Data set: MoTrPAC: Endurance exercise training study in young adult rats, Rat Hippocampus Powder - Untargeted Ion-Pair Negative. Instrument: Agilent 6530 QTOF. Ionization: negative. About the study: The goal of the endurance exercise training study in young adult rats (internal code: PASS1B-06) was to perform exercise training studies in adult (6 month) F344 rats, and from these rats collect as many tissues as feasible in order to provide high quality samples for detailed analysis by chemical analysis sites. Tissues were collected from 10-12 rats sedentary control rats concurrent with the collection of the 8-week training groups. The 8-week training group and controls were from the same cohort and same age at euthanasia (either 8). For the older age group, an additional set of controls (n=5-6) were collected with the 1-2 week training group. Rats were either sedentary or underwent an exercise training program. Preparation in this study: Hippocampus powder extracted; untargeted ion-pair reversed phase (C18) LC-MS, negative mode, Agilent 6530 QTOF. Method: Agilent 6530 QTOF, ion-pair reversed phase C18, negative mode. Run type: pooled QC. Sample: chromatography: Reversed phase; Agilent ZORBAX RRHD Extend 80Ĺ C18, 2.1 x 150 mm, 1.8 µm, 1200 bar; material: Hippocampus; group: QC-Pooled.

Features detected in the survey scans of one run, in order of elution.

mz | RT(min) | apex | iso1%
803.031 | 12.87 | 9.9e2 | -
707.029 | 12.87 | 9.9e2 | -
597.030 | 12.87 | 9.8e2 | -
761.056 | 12.87 | 9.7e2 | -
431.289 | 12.87 | 9.6e2 | -
763.052 | 12.88 | 9.9e2 | -
651.048 | 12.88 | 9.0e2 | -
695.036 | 12.90 | 1.0e3 | -
554.007 | 12.90 | 8.7e2 | -
703.027 | 12.92 | 9.8e2 | -
112.986 | 12.93 | 1.4e3 | -
657.038 | 12.93 | 1.1e3 | -
545.024 | 12.95 | 9.8e2 | -
789.032 | 12.95 | 9.5e2 | -
759.028 | 12.95 | 8.9e2 | -
474.979 | 12.97 | 8.6e2 | -
751.041 | 12.98 | 1.2e3 | -
637.033 | 12.98 | 1.2e3 | -
589.033 | 12.98 | 1.0e3 | -
643.025 | 12.98 | 1.0e3 | -
831.049 | 12.98 | 9.1e2 | -
143.991 | 12.98 | 8.8e2 | -
558.327 | 13.00 | 2.0e3 | -
555.355 | 13.00 | 1.8e3 | -
607.028 | 13.00 | 1.4e3 | -
677.035 | 13.00 | 1.3e3 | -
581.036 | 13.00 | 9.6e2 | -
1023.114 | 13.00 | 9.2e2 | -
587.029 | 13.02 | 1.3e3 | -
795.044 | 13.02 | 1.1e3 | -
781.028 | 13.02 | 1.1e3 | -
875.037 | 13.02 | 9.9e2 | -
487.020 | 13.02 | 9.5e2 | -
665.030 | 13.03 | 1.0e3 | -
835.037 | 13.03 | 9.8e2 | -
815.037 | 13.03 | 9.5e2 | -
636.010 | 13.03 | 8.9e2 | -
605.039 | 13.05 | 1.3e3 | -
613.026 | 13.05 | 1.2e3 | -
731.035 | 13.05 | 1.1e3 | -
583.030 | 13.05 | 1.0e3 | -
547.018 | 13.05 | 8.6e2 | -
823.050 | 13.07 | 1.2e3 | -
577.041 | 13.07 | 8.9e2 | -
883.041 | 13.07 | 8.6e2 | -
909.052 | 13.07 | 8.6e2 | -
933.034 | 13.07 | 8.5e2 | -
697.035 | 13.08 | 1.4e3 | -
631.037 | 13.08 | 1.0e3 | -
143.108 | 13.08 | 9.3e2 | -
887.028 | 13.08 | 8.7e2 | -
705.037 | 13.10 | 1.6e3 | 39
789.049 | 13.10 | 1.3e3 | -
687.034 | 13.10 | 1.2e3 | -
753.048 | 13.10 | 1.2e3 | -
401.338 | 13.10 | 1.1e3 | -
385.270 | 13.10 | 8.7e2 | -
873.048 | 13.12 | 1.2e3 | -
713.029 | 13.12 | 1.1e3 | -
511.017 | 13.12 | 1.0e3 | -
827.037 | 13.12 | 1.0e3 | -
722.050 | 13.12 | 9.7e2 | -
563.020 | 13.12 | 9.5e2 | -
513.995 | 13.12 | 9.2e2 | -
251.096 | 13.13 | 1.6e3 | -
637.042 | 13.13 | 1.2e3 | -
643.038 | 13.13 | 1.2e3 | -
825.056 | 13.13 | 1.2e3 | -
605.027 | 13.13 | 1.0e3 | -
959.048 | 13.13 | 9.5e2 | -
621.019 | 13.13 | 9.3e2 | -
657.035 | 13.15 | 1.4e3 | -
457.181 | 13.15 | 1.3e3 | -
925.057 | 13.15 | 1.2e3 | -
673.042 | 13.15 | 1.2e3 | -
463.130 | 13.15 | 9.5e2 | -
378.154 | 13.17 | 2.9e3 | -
293.176 | 13.17 | 2.1e3 | -
375.179 | 13.17 | 1.8e3 | -
785.042 | 13.17 | 1.3e3 | -
667.039 | 13.17 | 1.3e3 | -
877.043 | 13.17 | 1.2e3 | -
356.171 | 13.18 | 2.0e3 | -
633.041 | 13.18 | 1.8e3 | -
787.053 | 13.18 | 1.6e3 | -
683.040 | 13.18 | 1.4e3 | -
577.030 | 13.18 | 1.2e3 | -
743.041 | 13.18 | 1.2e3 | -
730.039 | 13.18 | 1.1e3 | -
738.048 | 13.18 | 9.5e2 | -
661.038 | 13.20 | 1.6e3 | -
745.041 | 13.20 | 1.5e3 | -
797.051 | 13.20 | 1.5e3 | -
789.036 | 13.20 | 1.4e3 | -
609.034 | 13.20 | 1.3e3 | -
843.041 | 13.20 | 1.2e3 | -
547.046 | 13.20 | 1.1e3 | -
929.040 | 13.20 | 9.7e2 | -
704.034 | 13.20 | 9.4e2 | -
811.045 | 13.22 | 1.3e3 | -
813.048 | 13.23 | 1.9e3 | -
613.036 | 13.23 | 1.7e3 | -
823.041 | 13.23 | 1.7e3 | -
707.039 | 13.23 | 1.4e3 | -
867.046 | 13.23 | 1.4e3 | -
597.031 | 13.23 | 1.3e3 | -
625.037 | 13.23 | 1.3e3 | -
875.050 | 13.23 | 1.2e3 | -
742.054 | 13.23 | 9.9e2 | -
567.025 | 13.23 | 9.9e2 | -
585.028 | 13.23 | 9.8e2 | -
716.030 | 13.23 | 9.7e2 | -
805.040 | 13.25 | 1.7e3 | -
859.041 | 13.25 | 1.6e3 | -
627.034 | 13.25 | 1.5e3 | -
615.035 | 13.25 | 1.4e3 | -
855.039 | 13.25 | 1.3e3 | -
595.029 | 13.25 | 1.2e3 | -
921.055 | 13.25 | 1.0e3 | -
636.012 | 13.25 | 1.0e3 | -
687.037 | 13.26 | 1.8e3 | -
645.035 | 13.26 | 1.7e3 | -
679.032 | 13.26 | 1.7e3 | -
899.056 | 13.26 | 1.5e3 | -
569.026 | 13.26 | 1.3e3 | -
718.038 | 13.26 | 1.1e3 | -
784.057 | 13.26 | 9.1e2 | -
971.060 | 13.26 | 8.7e2 | -
753.038 | 13.28 | 1.9e3 | -
711.038 | 13.28 | 1.9e3 | -
641.037 | 13.28 | 1.9e3 | -
637.029 | 13.28 | 1.8e3 | -
671.041 | 13.28 | 1.7e3 | -
795.043 | 13.28 | 1.7e3 | -
895.051 | 13.28 | 1.3e3 | -
623.038 | 13.28 | 1.1e3 | -
531.034 | 13.28 | 1.1e3 | -
834.045 | 13.28 | 1.1e3 | -
387.025 | 13.28 | 9.6e2 | -
969.041 | 13.28 | 9.5e2 | -
755.048 | 13.30 | 1.7e3 | -
751.047 | 13.30 | 1.7e3 | -
897.051 | 13.30 | 1.6e3 | -
781.034 | 13.30 | 1.6e3 | -
737.039 | 13.30 | 1.5e3 | -
685.043 | 13.30 | 1.5e3 | -
717.034 | 13.30 | 1.3e3 | -
810.047 | 13.30 | 1.0e3 | -
798.047 | 13.30 | 9.7e2 | -
786.038 | 13.30 | 9.6e2 | -
724.024 | 13.30 | 8.9e2 | -
776.039 | 13.30 | 8.8e2 | -
703.050 | 13.31 | 1.6e3 | -
881.043 | 13.31 | 1.2e3 | -
726.042 | 13.31 | 1.2e3 | -
891.044 | 13.31 | 1.2e3 | -
929.055 | 13.31 | 1.2e3 | -
601.321 | 13.31 | 1.1e3 | -
720.039 | 13.31 | 9.8e2 | -
596.011 | 13.31 | 9.7e2 | -
669.034 | 13.33 | 2.2e3 | -
873.047 | 13.33 | 1.8e3 | -
665.032 | 13.33 | 1.8e3 | -
903.048 | 13.33 | 1.6e3 | -
710.043 | 13.33 | 1.4e3 | -
581.022 | 13.33 | 1.2e3 | -
744.039 | 13.33 | 1.2e3 | -
642.052 | 13.33 | 1.1e3 | -
571.021 | 13.33 | 1.1e3 | -
614.029 | 13.33 | 9.3e2 | -
854.054 | 13.33 | 9.1e2 | -
665.042 | 13.35 | 1.9e3 | -
727.046 | 13.35 | 1.7e3 | -
659.036 | 13.35 | 1.7e3 | -
667.038 | 13.35 | 1.5e3 | -
662.041 | 13.35 | 1.3e3 | -
750.054 | 13.35 | 1.2e3 | -
831.055 | 13.35 | 1.2e3 | -
901.062 | 13.35 | 1.2e3 | -
680.039 | 13.35 | 1.2e3 | -
945.048 | 13.35 | 1.1e3 | -
840.053 | 13.35 | 1.1e3 | -
913.043 | 13.35 | 1.0e3 | -
676.036 | 13.35 | 9.1e2 | -
815.042 | 13.36 | 2.1e3 | -
863.051 | 13.36 | 1.6e3 | -
601.031 | 13.36 | 1.5e3 | -
941.075 | 13.36 | 1.3e3 | -
758.045 | 13.36 | 1.3e3 | -
933.063 | 13.36 | 1.1e3 | -
689.040 | 13.38 | 2.1e3 | -
719.042 | 13.38 | 1.8e3 | -
647.037 | 13.38 | 1.6e3 | -
742.041 | 13.38 | 1.6e3 | -
734.039 | 13.38 | 1.5e3 | -
678.029 | 13.38 | 1.3e3 | -
652.044 | 13.38 | 1.1e3 | -
808.044 | 13.38 | 1.0e3 | -
855.053 | 13.40 | 2.0e3 | -
751.053 | 13.40 | 1.9e3 | -
725.050 | 13.40 | 1.7e3 | -
599.026 | 13.40 | 1.3e3 | -
587.028 | 13.40 | 1.3e3 | -
692.045 | 13.40 | 1.0e3 | -
895.062 | 13.41 | 1.8e3 | -
763.042 | 13.41 | 1.7e3 | -
617.031 | 13.41 | 1.4e3 | -
686.047 | 13.41 | 1.4e3 | -
591.037 | 13.41 | 1.3e3 | -
674.032 | 13.41 | 1.3e3 | -
603.031 | 13.41 | 1.2e3 | -
945.062 | 13.41 | 1.2e3 | 58
760.032 | 13.41 | 1.1e3 | -
666.037 | 13.41 | 1.1e3 | -
961.062 | 13.41 | 1.1e3 | -
762.033 | 13.41 | 8.5e2 | -
514.286 | 13.43 | 2.4e3 | -
831.043 | 13.43 | 2.2e3 | -
675.037 | 13.43 | 2.0e3 | -
839.053 | 13.43 | 1.9e3 | -
741.051 | 13.43 | 1.9e3 | -
619.024 | 13.43 | 1.7e3 | -
849.049 | 13.43 | 1.7e3 | -
639.032 | 13.43 | 1.6e3 | -
458.240 | 13.43 | 1.5e3 | -
889.054 | 13.43 | 1.5e3 | -
871.045 | 13.43 | 1.5e3 | -
575.027 | 13.43 | 1.4e3 | -
658.040 | 13.43 | 1.2e3 | -
866.044 | 13.43 | 1.1e3 | -
975.060 | 13.43 | 9.9e2 | -
977.066 | 13.43 | 9.0e2 | -
773.034 | 13.45 | 2.3e3 | -
683.037 | 13.45 | 2.1e3 | 54
677.036 | 13.45 | 2.0e3 | -
803.043 | 13.45 | 2.0e3 | -
779.040 | 13.45 | 1.9e3 | 54
721.039 | 13.45 | 1.9e3 | -
875.053 | 13.45 | 1.6e3 | -
734.055 | 13.45 | 1.5e3 | -
708.040 | 13.45 | 1.4e3 | -
601.022 | 13.45 | 1.3e3 | -
710.039 | 13.45 | 1.2e3 | -
943.062 | 13.45 | 1.2e3 | -
917.053 | 13.45 | 1.2e3 | -
935.049 | 13.45 | 1.1e3 | -
838.048 | 13.45 | 9.6e2 | -
904.055 | 13.45 | 9.4e2 | -
727.034 | 13.46 | 2.4e3 | -
555.353 | 13.46 | 2.4e3 | 58
695.030 | 13.46 | 2.4e3 | -
651.031 | 13.46 | 2.3e3 | -
851.051 | 13.46 | 2.2e3 | -
821.046 | 13.46 | 2.0e3 | -
729.034 | 13.46 | 2.0e3 | -
633.032 | 13.46 | 1.9e3 | -
869.062 | 13.46 | 1.8e3 | -
663.031 | 13.46 | 1.8e3 | 58
673.040 | 13.46 | 1.6e3 | -
867.059 | 13.46 | 1.6e3 | -
883.054 | 13.46 | 1.6e3 | -
778.044 | 13.46 | 1.5e3 | -
722.038 | 13.46 | 1.5e3 | -
905.052 | 13.46 | 1.5e3 | -
551.031 | 13.46 | 1.4e3 | -
569.022 | 13.46 | 1.1e3 | -
898.055 | 13.46 | 1.1e3 | -
967.076 | 13.46 | 1.1e3 | -
539.031 | 13.46 | 8.7e2 | -
316.921 | 13.48 | 2.7e3 | -
691.039 | 13.48 | 2.5e3 | -
795.041 | 13.48 | 2.4e3 | -
735.042 | 13.48 | 2.4e3 | -
725.036 | 13.48 | 2.3e3 | -
849.056 | 13.48 | 2.0e3 | -
859.056 | 13.48 | 1.9e3 | 47
623.026 | 13.48 | 1.6e3 | -
724.041 | 13.48 | 1.5e3 | -
635.033 | 13.48 | 1.5e3 | -
605.023 | 13.48 | 1.5e3 | -
915.067 | 13.48 | 1.5e3 | -
611.034 | 13.48 | 1.4e3 | -
816.048 | 13.48 | 1.4e3 | -
856.046 | 13.48 | 1.4e3 | -
583.035 | 13.48 | 1.4e3 | -
472.004 | 13.48 | 1.3e3 | -
792.034 | 13.48 | 1.2e3 | -
597.024 | 13.48 | 1.2e3 | -
768.057 | 13.48 | 1.1e3 | -
672.039 | 13.48 | 1.1e3 | -
591.017 | 13.48 | 1.1e3 | -
894.054 | 13.48 | 1.0e3 | -
737.039 | 13.50 | 2.2e3 | -
841.050 | 13.50 | 2.0e3 | -
827.049 | 13.50 | 1.9e3 | -
659.042 | 13.50 | 1.8e3 | -
869.052 | 13.50 | 1.8e3 | 61
703.038 | 13.50 | 1.8e3 | 71
655.035 | 13.50 | 1.7e3 | -
627.029 | 13.50 | 1.5e3 | -
887.049 | 13.50 | 1.3e3 | -
923.059 | 13.50 | 1.3e3 | 53
609.020 | 13.50 | 1.3e3 | -
615.032 | 13.50 | 1.2e3 | -
808.064 | 13.50 | 1.2e3 | -
656.054 | 13.50 | 1.1e3 | -
850.045 | 13.50 | 1.1e3 | -
967.052 | 13.50 | 1.1e3 | -
561.021 | 13.50 | 9.1e2 | -
161.914 | 13.50 | 9.1e2 | -
573.015 | 13.50 | 8.9e2 | -
779.048 | 13.51 | 2.5e3 | -
833.046 | 13.51 | 2.3e3 | -
817.046 | 13.51 | 2.0e3 | -
807.047 | 13.51 | 2.0e3 | -
877.055 | 13.51 | 2.0e3 | -
845.051 | 13.51 | 1.8e3 | -
677.031 | 13.51 | 1.8e3 | -
728.041 | 13.51 | 1.6e3 | -
891.063 | 13.51 | 1.5e3 | -
631.033 | 13.51 | 1.4e3 | -
830.052 | 13.51 | 1.4e3 | -
899.058 | 13.51 | 1.3e3 | -
800.042 | 13.51 | 1.3e3 | -
621.031 | 13.51 | 1.3e3 | -
937.062 | 13.51 | 1.2e3 | -
963.066 | 13.51 | 1.1e3 | -
682.042 | 13.51 | 1.0e3 | -
519.020 | 13.51 | 9.4e2 | -
989.064 | 13.51 | 8.6e2 | -
765.046 | 13.53 | 2.8e3 | 50
791.045 | 13.53 | 2.6e3 | -
855.061 | 13.53 | 2.1e3 | -
681.030 | 13.53 | 2.1e3 | -
717.039 | 13.53 | 2.0e3 | 51
831.055 | 13.53 | 1.8e3 | 68
865.056 | 13.53 | 1.7e3 | 76
885.059 | 13.53 | 1.6e3 | -
589.022 | 13.53 | 1.5e3 | -
734.047 | 13.53 | 1.5e3 | -
907.053 | 13.53 | 1.2e3 | -
696.049 | 13.53 | 1.2e3 | -
555.013 | 13.53 | 1.1e3 | -
575.019 | 13.53 | 1.0e3 | -
965.073 | 13.53 | 9.7e2 | -
565.031 | 13.53 | 9.0e2 | -
815.052 | 13.55 | 2.6e3 | -
777.043 | 13.55 | 2.3e3 | -
825.047 | 13.55 | 2.3e3 | -
801.051 | 13.55 | 2.2e3 | 72
753.046 | 13.55 | 2.1e3 | -
879.056 | 13.55 | 1.8e3 | -
702.053 | 13.55 | 1.6e3 | -
748.054 | 13.55 | 1.5e3 | -
740.054 | 13.55 | 1.5e3 | -
708.049 | 13.55 | 1.4e3 | -
720.043 | 13.55 | 1.3e3 | -
752.038 | 13.55 | 1.3e3 | -
943.079 | 13.55 | 1.3e3 | -
636.024 | 13.55 | 1.2e3 | -
927.060 | 13.55 | 1.2e3 | -
742.045 | 13.55 | 1.2e3 | -
884.051 | 13.55 | 1.2e3 | -
650.028 | 13.55 | 1.1e3 | -
904.071 | 13.55 | 1.0e3 | -
957.050 | 13.55 | 9.5e2 | -
567.009 | 13.55 | 9.5e2 | -
951.067 | 13.55 | 9.4e2 | -
532.112 | 13.56 | 3.2e3 | -
757.045 | 13.56 | 2.6e3 | -
729.044 | 13.56 | 2.5e3 | -
811.049 | 13.56 | 2.4e3 | -
773.049 | 13.56 | 2.4e3 | -
743.044 | 13.56 | 2.1e3 | -
847.050 | 13.56 | 1.9e3 | -
661.034 | 13.56 | 1.8e3 | -
671.034 | 13.56 | 1.8e3 | -
873.051 | 13.56 | 1.7e3 | -
947.062 | 13.56 | 1.1e3 | -
920.063 | 13.56 | 1.1e3 | -
634.022 | 13.56 | 1.1e3 | -
921.045 | 13.56 | 1.0e3 | -
931.074 | 13.56 | 9.3e2 | -
697.031 | 13.58 | 2.3e3 | 48
510.130 | 13.58 | 2.2e3 | -
702.065 | 13.58 | 2.2e3 | -
755.041 | 13.58 | 2.2e3 | -
486.876 | 13.58 | 2.2e3 | -
863.063 | 13.58 | 2.1e3 | -
819.050 | 13.58 | 2.0e3 | -
665.043 | 13.58 | 1.8e3 | -
836.060 | 13.58 | 1.7e3 | -
617.089 | 13.58 | 1.6e3 | -
893.055 | 13.58 | 1.6e3 | -
587.017 | 13.58 | 1.5e3 | -
678.041 | 13.58 | 1.3e3 | -
607.019 | 13.58 | 1.3e3 | -
850.064 | 13.58 | 1.2e3 | -
692.034 | 13.58 | 1.1e3 | -
583.012 | 13.58 | 1.0e3 | -
